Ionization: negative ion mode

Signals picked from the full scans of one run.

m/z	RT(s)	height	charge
115.919	330	1.3e1	-
387.143	330	2.5e1	-
146.936	330	8.8e0	-
823.313	331	1.3e1	-
839.259	331	9.1e0	-
623.347	331	1.5e1	-
807.287	331	1.0e1	-
765.292	331	7.1e0	-
535.305	332	3.2e1	-
102.949	332	1.7e1	-
367.106	332	1.0e1	-
691.251	332	8.1e0	-
162.831	332	6.1e0	-
758.247	333	2.7e1	-
125.869	333	7.5e0	-
174.880	333	7.1e0	-
757.223	333	6.2e1	-
451.067	333	2.9e1	-
691.251	333	8.1e0	-
301.118	334	9.1e0	-
677.113	334	3.1e1	-
133.014	335	1.5e1	-
170.825	335	1.2e1	-
765.217	335	1.1e1	-
127.872	335	9.1e0	-
724.214	335	8.4e0	-
372.039	336	1.5e1	-
811.308	336	9.1e0	-
137.008	337	4.5e1	-
758.232	337	2.6e1	-
146.933	337	1.2e1	-
677.130	337	3.5e1	-
168.838	337	1.2e1	-
162.831	337	6.1e0	-
775.267	338	2.0e1	-
524.336	338	1.7e1	-
902.270	338	7.1e0	-
745.275	339	2.9e1	-
172.831	339	1.9e1	-
486.082	339	4.9e1	1
523.341	339	4.3e1	-
102.946	339	1.9e1	-
179.104	339	1.4e1	-
206.972	339	1.1e1	-
642.300	339	1.0e1	-
486.073	340	3.3e1	1
207.098	340	2.7e1	-
172.828	340	1.3e1	-
484.064	340	1.0e1	-
674.219	340	1.0e1	-
576.267	340	6.1e0	-
387.165	340	6.3e1	-
955.348	340	1.0e1	-
501.148	341	7.1e0	-
181.120	341	6.4e1	-
183.014	341	1.6e1	-
896.307	341	9.1e0	-
676.259	341	7.1e0	-
677.126	342	3.0e1	-
134.866	342	1.0e1	-
519.297	342	9.5e0	-
543.166	342	6.7e1	-
546.097	342	1.5e1	-
508.097	343	5.9e1	-
492.104	343	5.7e1	-
522.322	343	1.4e1	-
116.926	343	5.6e1	-
663.266	343	4.7e1	-
112.983	343	2.1e1	-
561.312	343	1.5e1	-
573.159	343	1.2e1	-
603.278	344	4.3e1	1
170.834	344	1.8e1	-
691.088	345	7.2e1	-
663.256	345	5.4e1	-
168.835	345	1.6e1	-
594.167	345	2.7e1	-
861.249	345	1.6e1	-
681.075	345	1.5e1	-
788.225	345	1.0e1	-
205.051	345	8.1e0	-
223.057	346	6.9e1	1
183.012	346	2.0e1	-
779.301	346	4.4e1	-
692.090	346	2.9e1	-
777.295	346	2.8e1	-
823.297	346	1.5e1	-
763.304	347	5.0e1	-
745.299	347	4.2e1	1
587.150	347	1.9e1	-
577.302	347	1.9e1	-
787.210	347	1.4e1	-
793.273	347	2.0e1	-
208.037	347	1.1e1	-
795.308	348	1.6e1	-
840.285	348	1.0e1	-
795.288	349	1.4e1	-
535.305	349	1.1e1	-
183.017	349	1.6e1	-
757.208	350	2.1e1	-
758.242	350	1.2e1	-
757.225	351	2.6e1	-
1021.361	351	7.1e0	-
523.347	351	5.2e1	-
464.105	351	3.6e1	-
179.105	352	1.9e1	-
134.986	352	1.2e1	-
173.871	352	1.1e1	-
172.829	352	1.8e1	-
683.185	352	1.7e1	-
677.122	352	1.7e1	-
803.290	352	1.3e1	-
372.030	352	1.2e1	-
125.874	353	1.3e1	-
603.332	353	1.1e1	-
571.065	353	1.0e1	-
170.833	354	2.3e1	-
565.349	354	1.3e1	-
759.248	354	1.1e1	-
853.333	355	1.1e1	-
787.263	355	2.0e1	-
417.224	355	6.8e0	-
793.284	356	1.3e1	-
929.326	356	1.0e1	-
520.322	356	3.1e1	-
757.238	356	2.1e1	-
168.832	356	1.5e1	-
487.222	356	8.1e0	-
603.314	356	8.1e0	-
522.322	357	1.7e1	-
383.105	357	1.1e1	-
959.279	357	4.1e1	-
590.267	357	1.5e1	-
633.249	358	4.7e1	-
835.330	358	4.7e1	1
634.263	358	2.4e1	-
797.258	358	7.1e0	-
617.261	358	3.6e1	-
590.245	358	1.6e1	-
778.293	358	1.0e1	-
112.983	358	6.1e0	-
1110.361	359	2.9e1	-
532.019	359	2.9e1	-
645.257	359	1.7e1	-
592.175	359	5.3e1	-
546.072	359	4.0e1	-
573.270	359	3.5e1	-
691.949	359	2.3e1	-
954.241	359	2.1e1	-
103.917	359	1.1e1	-
619.261	359	1.0e1	-
547.034	360	6.5e1	1
953.226	360	5.9e1	-
1006.139	360	4.9e1	-
998.285	360	2.3e1	-
777.301	360	1.7e1	-
172.828	360	1.6e1	-
953.214	360	5.2e1	-
556.061	360	4.0e1	-
578.016	360	3.4e1	-
1009.135	360	2.6e1	-
372.039	360	1.8e1	-
549.023	360	1.5e1	-
174.829	360	1.1e1	-
586.040	361	3.9e1	-
115.921	361	1.7e1	-
563.328	361	1.2e1	-
521.327	361	4.7e1	-
428.099	361	3.6e1	-
1022.125	361	2.1e1	-
593.184	361	1.7e1	-
487.121	362	4.5e1	-
170.829	362	2.3e1	-
571.248	363	1.9e1	-
691.069	363	1.5e1	-
471.186	363	1.4e1	-
593.176	363	2.8e1	-
223.058	364	2.1e1	-
221.121	364	1.1e1	-
621.300	364	9.1e0	-
765.380	364	2.6e1	-
661.248	364	1.6e1	-
603.323	365	1.6e1	-
565.351	365	8.1e0	-
760.257	365	7.6e0	-
115.920	366	1.9e1	-
633.274	366	1.0e1	-
925.354	367	1.1e1	-
563.340	367	2.6e1	-
225.114	368	4.4e1	-
181.120	368	2.1e1	-
168.837	368	1.3e1	-
225.110	368	4.2e1	-
117.930	369	1.2e1	-
217.043	369	1.1e1	-
789.249	370	5.1e1	-
690.100	370	1.9e1	-
533.274	370	1.3e1	-
799.256	370	1.1e1	-
597.195	370	1.0e1	-
